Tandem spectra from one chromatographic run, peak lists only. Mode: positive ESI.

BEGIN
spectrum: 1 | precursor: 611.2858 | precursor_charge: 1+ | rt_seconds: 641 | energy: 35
m/z (Th)   rel_int %
195.1976   10
196.1920   7
236.2309   7
365.2021   7
366.2070   16
368.2158   7
369.1813   10
397.3033   42
398.2874   93
399.3589   29
436.2720   9
437.2467   16
438.2947   7
448.2496   41
449.2340   100
450.2359   37
578.3000   25
579.3163   17
END

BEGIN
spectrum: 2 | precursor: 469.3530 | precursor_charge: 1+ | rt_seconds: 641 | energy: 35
m/z (Th)   rel_int %
222.8385   50
233.0387   16
241.1587   36
288.2155   15
298.1927   68
322.9762   10
340.1869   33
365.8368   24
382.9449   11
394.0682   79
422.3093   17
423.4902   27
427.8060   59
445.8886   15
450.5274   13
451.2146   100
452.2849   22
453.8288   12
END

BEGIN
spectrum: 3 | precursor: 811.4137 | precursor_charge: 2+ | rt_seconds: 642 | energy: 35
m/z (Th)   rel_int %
666.1960   11
680.0932   50
680.9261   10
722.6283   11
727.7399   4
736.6348   100
737.4077   16
788.1744   19
788.8884   4
793.4700   11
802.1536   5
1065.5190  7
1066.5328  6
1164.5179  12
1165.5574  11
1166.5007  4
1221.5840  7
1222.6201  5
END

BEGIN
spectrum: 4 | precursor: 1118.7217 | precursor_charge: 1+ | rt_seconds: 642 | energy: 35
m/z (Th)   rel_int %
1100.3308  100
END

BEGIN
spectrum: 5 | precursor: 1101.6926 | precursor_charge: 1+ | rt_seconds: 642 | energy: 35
m/z (Th)   rel_int %
339.1735   5
485.2933   14
486.2923   5
504.2144   4
607.2675   11
632.3544   4
647.3339   31
665.2489   100
730.3158   3
745.1976   4
874.9871   3
891.3611   5
892.3101   6
970.5664   7
988.5115   4
1043.4696  17
1083.0972  5
1083.7352  25
END

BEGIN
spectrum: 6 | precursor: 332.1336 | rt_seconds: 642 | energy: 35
m/z (Th)   rel_int %
136.0530   2
152.1782   7
170.1900   9
314.1385   100
END

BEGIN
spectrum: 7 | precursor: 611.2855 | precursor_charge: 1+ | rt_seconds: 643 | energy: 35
m/z (Th)   rel_int %
195.1081   13
196.2255   6
236.2242   6
365.2986   7
366.2484   12
368.1915   7
369.1517   11
397.2505   45
398.2396   100
399.3050   17
436.1979   7
437.1640   13
448.2047   42
449.2367   94
450.2018   17
578.2903   31
579.3467   9
593.2711   4
END

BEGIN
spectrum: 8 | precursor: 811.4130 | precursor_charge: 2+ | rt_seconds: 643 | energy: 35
m/z (Th)   rel_int %
665.8723   6
666.5237   8
679.8181   16
680.4470   46
681.3867   4
723.0732   10
728.4043   5
736.7027   100
737.4958   28
788.2511   15
789.0000   5
793.5955   10
1065.5452  4
1066.4938  5
1164.5127  9
1165.5632  18
1166.5457  4
1222.5538  6
END

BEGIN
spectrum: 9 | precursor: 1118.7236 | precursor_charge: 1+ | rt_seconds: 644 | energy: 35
m/z (Th)   rel_int %
987.3219   100
END

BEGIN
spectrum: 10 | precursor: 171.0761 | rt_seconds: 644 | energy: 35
m/z (Th)   rel_int %
95.0744    2
113.1207   4
115.0700   4
125.1451   8
129.1464   8
129.9934   13
135.1545   10
136.1678   4
143.1371   4
153.0629   100
154.1804   15
END

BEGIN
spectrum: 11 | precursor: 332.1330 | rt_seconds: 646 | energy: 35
m/z (Th)   rel_int %
152.1221   6
170.1503   9
314.1497   100
END

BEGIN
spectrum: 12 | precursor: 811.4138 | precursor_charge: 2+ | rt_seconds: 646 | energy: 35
m/z (Th)   rel_int %
665.8448   5
666.4924   8
680.1364   43
681.0239   9
722.3242   7
723.0663   8
736.5925   100
737.4793   18
787.8492   7
788.5142   14
793.1677   6
794.0527   5
801.8710   6
1065.5101  7
1066.4629  6
1164.5045  15
1165.5791  11
1221.4954  5
END

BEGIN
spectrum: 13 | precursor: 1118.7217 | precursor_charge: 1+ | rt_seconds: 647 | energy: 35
m/z (Th)   rel_int %
666.2253   100
END

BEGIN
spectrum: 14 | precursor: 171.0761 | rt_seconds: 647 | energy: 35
m/z (Th)   rel_int %
83.0947    3
97.0367    6
114.9670   5
125.1416   11
130.1229   6
135.0953   9
139.1140   11
141.1884   4
143.1526   5
150.1130   3
153.0409   100
154.0867   11
END

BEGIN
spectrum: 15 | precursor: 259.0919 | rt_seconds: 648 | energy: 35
m/z (Th)   rel_int %
130.1038   100
END

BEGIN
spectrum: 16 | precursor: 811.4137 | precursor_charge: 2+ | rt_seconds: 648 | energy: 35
m/z (Th)   rel_int %
666.1263   12
680.1243   46
681.0306   8
722.6520   12
736.6401   100
737.5350   16
788.1195   17
788.9969   4
793.1139   6
793.9483   3
801.8331   4
994.3775   4
1065.5037  6
1066.5046  5
1164.5271  15
1165.5850  10
1221.5822  5
1222.6169  5
END

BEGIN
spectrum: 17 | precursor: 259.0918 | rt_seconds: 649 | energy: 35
m/z (Th)   rel_int %
130.1071   100
END

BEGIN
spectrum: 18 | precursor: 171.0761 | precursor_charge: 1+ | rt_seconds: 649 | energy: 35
m/z (Th)   rel_int %
89.0747    100
124.9958   5
127.0585   3
128.8795   3
130.1205   5
143.1873   4
153.1828   46
154.1508   7
END

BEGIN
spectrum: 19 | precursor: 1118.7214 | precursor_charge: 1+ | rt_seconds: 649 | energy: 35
m/z (Th)   rel_int %
1099.8177  100
END

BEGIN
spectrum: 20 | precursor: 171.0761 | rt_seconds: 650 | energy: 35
m/z (Th)   rel_int %
89.0782    100
113.1105   2
127.0059   3
130.0178   2
135.1695   3
139.0532   6
153.0473   38
154.1652   6
END

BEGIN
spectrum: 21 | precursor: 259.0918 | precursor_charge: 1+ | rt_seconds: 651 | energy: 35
m/z (Th)   rel_int %
130.0834   100
END

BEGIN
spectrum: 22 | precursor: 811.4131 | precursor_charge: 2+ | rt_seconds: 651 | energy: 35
m/z (Th)   rel_int %
666.4672   11
680.0981   72
680.9385   11
722.6188   17
727.6651   6
736.3400   71
737.0451   100
787.9042   13
788.5859   17
793.1467   11
794.0191   6
801.7960   7
1065.4496  9
1066.5125  7
1164.5261  22
1165.5195  15
1221.6106  11
1222.6373  7
END

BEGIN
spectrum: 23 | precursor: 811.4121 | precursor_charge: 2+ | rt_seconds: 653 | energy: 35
m/z (Th)   rel_int %
666.4841   14
680.1931   53
680.8990   12
722.6696   11
723.5440   6
728.2422   6
736.2938   27
736.9942   100
788.2696   18
789.0016   8
793.5822   10
801.7747   4
1065.4805  4
1066.5391  6
1164.5327  10
1165.5680  13
1166.5874  5
1222.5833  8
END

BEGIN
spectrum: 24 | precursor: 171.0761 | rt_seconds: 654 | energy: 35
m/z (Th)   rel_int %
96.9458    3
113.1048   3
115.0527   3
125.1087   7
125.9923   2
127.1345   6
130.1028   9
135.1356   16
139.1250   16
141.0453   2
143.1347   11
150.1220   7
153.0692   100
154.0749   16
END

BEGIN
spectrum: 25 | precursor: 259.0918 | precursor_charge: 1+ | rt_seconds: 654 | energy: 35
m/z (Th)   rel_int %
130.0765   100
END

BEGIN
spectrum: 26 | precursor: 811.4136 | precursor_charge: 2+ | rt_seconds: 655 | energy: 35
m/z (Th)   rel_int %
666.2426   15
680.2731   51
681.1358   8
722.7438   8
723.5154   6
728.1039   7
736.8127   100
737.5292   25
788.4900   20
793.7532   9
995.4421   4
1066.5168  8
1164.5544  9
1165.6200  19
1166.5327  6
1221.7318  4
1222.6223  8
1223.7600  3
END

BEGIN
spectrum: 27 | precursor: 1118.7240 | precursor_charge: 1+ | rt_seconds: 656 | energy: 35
m/z (Th)   rel_int %
485.4303   100
END

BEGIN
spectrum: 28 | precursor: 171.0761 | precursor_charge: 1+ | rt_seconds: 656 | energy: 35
m/z (Th)   rel_int %
89.0995    100
135.1400   5
139.1393   5
143.1639   6
150.0883   3
153.1133   35
154.0829   8
END

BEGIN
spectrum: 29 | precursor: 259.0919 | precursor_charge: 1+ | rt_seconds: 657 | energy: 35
m/z (Th)   rel_int %
130.0836   100
END

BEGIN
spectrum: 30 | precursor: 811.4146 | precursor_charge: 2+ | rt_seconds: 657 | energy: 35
m/z (Th)   rel_int %
666.1785   13
679.8317   19
680.4886   45
723.0533   14
727.7942   5
736.7045   100
737.4695   28
787.7801   5
788.5795   21
793.7304   12
995.5161   4
1065.4911  4
1066.4580  8
1164.6335  12
1165.5686  19
1166.5990  5
1221.6250  5
1222.5560  7
END

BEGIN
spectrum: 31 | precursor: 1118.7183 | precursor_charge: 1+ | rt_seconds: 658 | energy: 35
m/z (Th)   rel_int %
1060.2329  100
END

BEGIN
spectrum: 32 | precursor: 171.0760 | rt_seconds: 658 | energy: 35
m/z (Th)   rel_int %
89.0574    100
124.9992   4
129.1106   3
130.1418   4
135.1671   5
139.0350   8
143.1216   4
153.0643   34
154.1145   5
END

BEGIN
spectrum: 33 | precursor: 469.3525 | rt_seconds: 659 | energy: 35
m/z (Th)   rel_int %
223.1982   7
303.7101   12
340.0749   7
355.1871   3
357.1182   22
359.2087   14
390.1357   5
412.5079   14
422.9598   7
423.8749   5
433.1053   24
441.9330   8
448.2672   5
451.0572   100
453.1763   10
454.5283   8
459.7992   4
461.9745   8
END

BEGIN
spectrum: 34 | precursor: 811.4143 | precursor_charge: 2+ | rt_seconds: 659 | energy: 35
m/z (Th)   rel_int %
665.9698   7
666.5773   6
680.1619   41
681.0012   11
722.7920   10
728.0679   4
736.7090   100
737.5756   18
788.5783   18
793.4813   7
801.7430   4
1065.5653  7
1066.5797  5
1164.4697  11
1165.5854  15
1166.5745  5
1221.6382  4
1222.5615  6
END

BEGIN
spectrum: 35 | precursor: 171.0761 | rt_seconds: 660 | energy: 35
m/z (Th)   rel_int %
89.1078    100
125.1250   5
130.1171   6
139.1627   4
143.1260   3
150.0668   2
153.0565   34
154.0972   8
END

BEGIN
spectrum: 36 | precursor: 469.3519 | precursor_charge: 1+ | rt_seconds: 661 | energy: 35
m/z (Th)   rel_int %
235.2811   8
323.0795   12
338.6523   9
340.1545   99
357.1718   8
359.2579   16
371.1214   9
375.2758   10
376.1238   20
381.0342   40
410.0650   43
422.9955   40
425.0543   8
433.1376   65
437.0733   10
451.0121   100
451.7827   24
459.7746   61
END

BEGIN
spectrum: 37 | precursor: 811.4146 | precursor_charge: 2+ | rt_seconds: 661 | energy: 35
m/z (Th)   rel_int %
666.1916   14
680.1666   45
681.0307   14
722.9386   14
728.0969   5
736.7286   100
737.4982   30
788.3089   20
789.0838   5
793.1923   6
793.8556   5
1065.4379  6
1066.4406  7
1164.5914  9
1165.6196  19
1166.6298  4
1221.5853  5
1222.6111  6
END

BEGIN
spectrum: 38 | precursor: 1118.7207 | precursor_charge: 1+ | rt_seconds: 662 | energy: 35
m/z (Th)   rel_int %
533.0413   100
END

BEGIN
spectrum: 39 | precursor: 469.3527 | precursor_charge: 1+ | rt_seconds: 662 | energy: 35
m/z (Th)   rel_int %
223.1040   28
251.0205   34
321.2382   15
356.0333   23
359.0087   15
370.9319   30
379.0555   25
393.9873   39
406.9747   63
409.1679   22
422.8059   16
428.0534   25
433.0753   73
433.9286   12
441.2541   28
449.9530   19
450.8814   100
452.6818   10
END

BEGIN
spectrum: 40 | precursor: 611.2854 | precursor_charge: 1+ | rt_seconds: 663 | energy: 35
m/z (Th)   rel_int %
195.1022   13
196.1476   7
236.1788   6
365.2471   5
366.2568   14
368.2911   7
369.2029   10
397.2399   44
398.2443   100
399.2421   20
436.1495   7
437.1700   14
448.2057   47
449.2232   99
450.2109   19
578.3256   31
579.3520   8
593.2202   5
END

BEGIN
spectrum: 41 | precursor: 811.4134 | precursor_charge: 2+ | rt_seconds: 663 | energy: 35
m/z (Th)   rel_int %
666.1951   10
680.1072   44
680.9973   12
723.0324   12
728.1229   4
736.6520   100
737.6484   17
788.2498   14
789.1151   4
793.3275   8
794.1025   5
1065.4250  6
1066.7228  4
1164.5527  14
1165.6182  12
1166.6868  5
1221.5088  5
1222.5554  4
END

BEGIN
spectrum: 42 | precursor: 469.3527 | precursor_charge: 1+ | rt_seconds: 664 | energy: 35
m/z (Th)   rel_int %
235.2388   15
298.0109   25
338.9984   12
353.1521   6
359.0495   19
364.2188   8
369.2859   12
370.7981   10
387.1857   27
400.3618   14
414.0077   13
428.2397   16
433.2599   13
442.0917   18
451.2188   100
END

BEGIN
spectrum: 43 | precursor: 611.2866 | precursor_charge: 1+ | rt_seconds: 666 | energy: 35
m/z (Th)   rel_int %
195.1315   12
196.1357   6
236.2774   6
365.1914   6
366.2258   11
368.2056   6
369.2908   10
397.2497   40
398.2816   100
399.2678   18
436.3381   8
437.2059   12
448.2698   47
449.2905   90
450.3427   21
577.6856   7
578.3257   26
579.2539   8
END

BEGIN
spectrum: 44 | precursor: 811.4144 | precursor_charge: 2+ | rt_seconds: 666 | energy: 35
m/z (Th)   rel_int %
666.1631   11
680.0955   47
680.9615   13
722.3193   6
723.0246   10
736.7091   100
737.4805   15
787.8830   7
788.4972   15
793.3581   8
794.1231   5
801.7582   4
1065.4165  5
1066.4360  5
1164.5929  12
1165.5779  13
1221.5996  6
1222.5870  6
END

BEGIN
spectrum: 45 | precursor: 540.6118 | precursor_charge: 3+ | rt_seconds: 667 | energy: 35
m/z (Th)   rel_int %
294.3203   30
315.5884   26
327.1374   20
410.8865   7
441.1310   18
471.6360   36
491.5652   18
504.0226   19
519.9378   22
522.2781   9
522.9434   10
736.5704   100
966.2283   8
992.2625   44
1065.4197  82
END

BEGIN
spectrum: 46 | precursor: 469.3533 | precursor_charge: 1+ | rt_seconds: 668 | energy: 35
m/z (Th)   rel_int %
234.2596   41
276.9891   27
307.1897   33
336.8247   30
340.0656   31
341.0911   94
354.7026   37
370.7778   42
401.1271   25
409.8438   40
414.2003   28
423.0398   64
425.0138   33
436.3046   36
449.0912   30
450.8462   100
451.8827   35
455.1774   46
END

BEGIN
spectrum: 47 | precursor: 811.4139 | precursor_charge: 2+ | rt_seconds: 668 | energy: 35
m/z (Th)   rel_int %
665.8913   9
666.5074   6
680.1151   46
680.9940   9
722.6078   11
727.6592   4
736.6166   100
737.4305   18
788.1005   16
789.0931   5
793.0862   6
793.9177   6
801.7470   7
1065.4849  8
1164.5344  14
1165.5913  12
1166.6577  5
1221.4749  6
END

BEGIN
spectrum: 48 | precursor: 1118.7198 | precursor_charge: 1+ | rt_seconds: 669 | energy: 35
m/z (Th)   rel_int %
988.0665   100
END

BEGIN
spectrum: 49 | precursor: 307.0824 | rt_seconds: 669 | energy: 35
m/z (Th)   rel_int %
130.0721   100
131.0458   4
179.1544   2
231.0498   3
265.9142   2
269.7050   39
288.9926   4
289.8981   3
END

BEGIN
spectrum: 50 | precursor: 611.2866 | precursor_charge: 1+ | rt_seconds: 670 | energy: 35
m/z (Th)   rel_int %
195.0730   14
196.0480   7
236.1487   6
237.2599   4
366.3057   12
367.3135   4
368.1992   6
369.2112   9
397.2948   44
398.2805   98
399.2770   24
436.2171   7
437.1954   14
448.2278   39
449.2498   100
450.2019   29
578.2643   30
579.3578   11
END

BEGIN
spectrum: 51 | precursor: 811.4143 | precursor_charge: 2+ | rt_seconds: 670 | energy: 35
m/z (Th)   rel_int %
666.0806   12
680.1590   45
680.9650   10
722.7068   11
723.4692   4
736.6380   100
737.4647   21
788.1762   16
789.1806   5
793.3797   10
794.1458   4
994.5009   5
1065.5830  7
1164.5546  13
1165.6002  11
1166.6294  4
1221.5690  7
1222.6516  6
END

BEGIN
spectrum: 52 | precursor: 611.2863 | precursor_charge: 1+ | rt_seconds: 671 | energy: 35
m/z (Th)   rel_int %
195.0988   15
196.1753   6
236.1676   6
365.1646   7
366.2117   13
368.2701   6
369.2643   11
397.3156   45
398.2964   100
399.2757   18
436.1041   8
437.1830   15
448.2253   43
449.2423   100
450.2045   23
578.2006   32
579.2156   10
593.2271   5
END

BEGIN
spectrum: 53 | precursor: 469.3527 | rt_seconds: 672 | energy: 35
m/z (Th)   rel_int %
211.2382   18
247.0805   24
258.1966   19
298.1121   44
309.3372   33
331.1257   26
353.0300   40
357.0704   77
371.4516   44
387.2507   44
409.0094   21
423.4736   44
425.8026   19
426.4195   27
428.1641   36
441.4862   100
450.9153   63
452.3986   26
END

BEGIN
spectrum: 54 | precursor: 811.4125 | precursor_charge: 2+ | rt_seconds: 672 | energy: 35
m/z (Th)   rel_int %
666.5276   17
680.1445   52
680.9925   15
722.8347   15
723.6569   5
728.4411   5
736.3397   33
737.0096   100
737.9396   5
788.5137   26
793.2193   6
794.0626   7
802.0832   4
1066.6128  8
1164.5229  10
1165.5630  16
1166.5884  5
1222.5325  9
END

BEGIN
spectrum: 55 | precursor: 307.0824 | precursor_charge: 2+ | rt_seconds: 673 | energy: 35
m/z (Th)   rel_int %
130.1568   96
131.1361   3
231.2400   3
235.1063   2
242.6859   32
244.1080   3
269.7009   39
275.5797   44
276.2625   5
298.6123   100
355.1028   94
356.1813   9
381.0249   10
409.0682   13
466.0519   3
484.0508   56
485.1006   4
538.2424   13
END

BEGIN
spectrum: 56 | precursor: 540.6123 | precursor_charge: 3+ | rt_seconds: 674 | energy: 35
m/z (Th)   rel_int %
309.7026   20
313.6194   9
319.3311   14
337.2285   8
338.8870   8
408.2144   5
471.9684   6
474.8879   17
491.4404   22
495.8611   16
499.9650   7
512.2238   18
522.3727   20
524.1512   23
525.7231   42
679.8904   30
736.3935   100
810.6315   6
END

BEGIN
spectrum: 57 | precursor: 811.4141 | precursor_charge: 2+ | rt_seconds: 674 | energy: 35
m/z (Th)   rel_int %
666.1441   12
679.8190   22
680.5034   40
723.0050   9
727.9138   7
736.6804   100
737.4757   20
788.2806   18
789.0445   4
793.2164   6
794.0451   7
802.0065   5
1065.4805  5
1066.4792  6
1164.5562  13
1165.5579  13
1221.5513  5
1222.6155  7
END

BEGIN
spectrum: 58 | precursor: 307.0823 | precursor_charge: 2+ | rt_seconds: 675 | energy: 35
m/z (Th)   rel_int %
130.0421   96
131.1086   3
242.6876   32
260.7849   5
269.5791   38
270.2161   6
275.6122   49
298.4786   84
299.1479   14
355.0770   100
356.1204   10
380.9741   9
409.1208   12
466.3096   3
484.0576   65
485.0778   9
538.2001   14
END

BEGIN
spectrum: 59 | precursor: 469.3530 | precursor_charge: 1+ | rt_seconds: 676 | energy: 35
m/z (Th)   rel_int %
235.1832   41
302.1660   38
309.1481   100
310.1091   26
311.0680   25
314.9815   66
319.2479   38
324.1655   20
370.9205   69
405.4370   34
407.0339   40
412.0299   57
423.2655   61
425.1311   54
433.5055   99
451.3633   73
453.9480   50
455.2363   18
END

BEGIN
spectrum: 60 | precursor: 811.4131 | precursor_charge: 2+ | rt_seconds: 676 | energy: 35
m/z (Th)   rel_int %
666.1326   13
680.1177   52
681.0106   15
722.6909   14
723.4886   4
736.7069   100
737.4695   32
788.2897   19
789.0512   7
793.3134   8
794.0821   8
801.8008   4
1065.4828  5
1066.4973  5
1164.5934  14
1165.5708  16
1166.5620  5
1222.6093  5
END

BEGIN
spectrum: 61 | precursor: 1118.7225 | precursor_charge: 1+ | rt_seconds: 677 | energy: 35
m/z (Th)   rel_int %
665.4833   100
END

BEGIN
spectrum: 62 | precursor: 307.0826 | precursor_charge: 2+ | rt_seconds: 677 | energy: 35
m/z (Th)   rel_int %
130.0728   96
131.1036   5
242.6942   27
244.1698   3
266.0635   4
269.6489   34
270.2759   3
275.6652   56
279.8929   3
298.7621   100
355.0445   89
356.1700   9
381.0042   6
409.2223   15
466.1983   4
484.1203   62
485.0963   10
538.1391   13
END

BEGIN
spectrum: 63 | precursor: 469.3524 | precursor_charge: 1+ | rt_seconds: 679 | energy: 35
m/z (Th)   rel_int %
184.2376   37
196.0209   26
237.2475   13
284.9705   85
314.9970   75
325.3268   21
353.2924   49
371.2310   85
371.9540   10
379.0751   18
393.9813   37
423.1166   41
427.7503   100
428.4563   11
434.2917   26
449.3786   27
450.9754   60
452.1985   47
END

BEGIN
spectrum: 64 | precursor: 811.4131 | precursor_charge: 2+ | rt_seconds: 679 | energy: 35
m/z (Th)   rel_int %
666.1855   14
679.8415   17
680.5074   54
722.8119   16
723.4775   5
728.1949   7
736.7562   100
737.4864   32
788.4952   19
793.4250   6
794.1266   7
802.1699   6
1065.5432  6
1066.5625  7
1164.4713  13
1165.4967  20
1166.5765  7
1222.5743  7
END

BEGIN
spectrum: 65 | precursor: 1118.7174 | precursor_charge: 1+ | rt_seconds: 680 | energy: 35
m/z (Th)   rel_int %
908.6472   100
END

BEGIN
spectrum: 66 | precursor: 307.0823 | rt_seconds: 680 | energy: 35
m/z (Th)   rel_int %
130.0889   100
131.1187   3
177.0144   3
179.2189   2
238.0854   2
243.2441   5
243.9704   3
260.9147   7
265.8936   3
269.7033   51
280.0959   2
289.0490   3
299.1945   17
END

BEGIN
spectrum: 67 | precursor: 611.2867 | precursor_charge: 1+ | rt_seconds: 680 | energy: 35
m/z (Th)   rel_int %
195.0603   13
196.1558   7
236.1720   7
365.2565   7
366.1994   11
368.2062   5
369.1893   10
397.2499   44
398.2786   100
399.2665   20
436.2594   11
437.2448   15
448.2192   40
449.2594   99
450.2466   24
578.2890   36
579.2385   13
593.2537   5
END

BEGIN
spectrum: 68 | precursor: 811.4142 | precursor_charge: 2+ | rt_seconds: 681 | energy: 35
m/z (Th)   rel_int %
666.1700   11
679.7956   19
680.4639   44
722.7977   12
727.7552   4
736.7266   100
737.4683   26
787.9760   7
788.6606   17
793.6317   11
994.4707   4
1065.5244  5
1066.5699  6
1164.4994  10
1165.5198  14
1166.5548  4
1221.6075  4
1222.5741  8
END

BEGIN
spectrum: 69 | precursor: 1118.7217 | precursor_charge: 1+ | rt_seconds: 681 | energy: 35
m/z (Th)   rel_int %
962.6174   100
END

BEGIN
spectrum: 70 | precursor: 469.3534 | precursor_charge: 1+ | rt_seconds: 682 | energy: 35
m/z (Th)   rel_int %
177.9244   16
219.2442   16
241.1753   13
355.0959   20
359.0942   19
364.9613   17
371.1906   20
379.2182   23
396.9327   38
409.9722   16
411.3548   22
417.8454   82
422.8820   33
424.9617   52
427.9220   27
450.2885   26
450.9582   100
451.7986   14
END

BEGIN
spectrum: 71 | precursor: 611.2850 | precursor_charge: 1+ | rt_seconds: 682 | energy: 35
m/z (Th)   rel_int %
195.0980   14
196.1092   7
236.2177   6
365.2366   6
366.2103   10
368.2297   5
369.1902   11
397.2401   45
398.2270   95
399.3041   16
436.2279   7
437.1926   13
448.2455   40
449.2573   100
450.2856   17
578.2214   32
579.2874   9
593.2881   4
END

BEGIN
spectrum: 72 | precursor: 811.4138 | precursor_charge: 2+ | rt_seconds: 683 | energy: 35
m/z (Th)   rel_int %
666.2324   12
679.8110   22
680.5130   44
722.7919   14
727.6494   4
736.6600   100
737.4070   25
788.1392   15
789.0540   7
793.0800   5
793.9506   5
995.5149   4
1065.5754  6
1066.4771  9
1164.5770  15
1165.5842  14
1221.6582  5
1222.5436  5
END

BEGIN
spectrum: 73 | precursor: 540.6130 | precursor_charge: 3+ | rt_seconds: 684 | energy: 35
m/z (Th)   rel_int %
327.3959   15
331.9961   7
369.2390   7
379.4570   4
410.9249   12
415.0414   20
425.5334   34
456.0958   10
465.3528   7
471.8713   11
472.8748   15
483.4477   9
497.4908   17
510.5947   33
513.4688   8
519.1778   36
522.3116   25
736.5234   100
END

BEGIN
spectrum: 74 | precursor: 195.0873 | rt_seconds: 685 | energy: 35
m/z (Th)   rel_int %
133.1329   5
138.1127   100
151.1380   2
154.0496   3
177.0930   5
END

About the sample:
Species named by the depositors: Brassica oleracea var. capitata
MS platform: LTQ-FT (Thermo Fisher Scientific)
Sample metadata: organism: Brassica oleracea var. capitata; tissue: leaf; cultivar: T-767
Study: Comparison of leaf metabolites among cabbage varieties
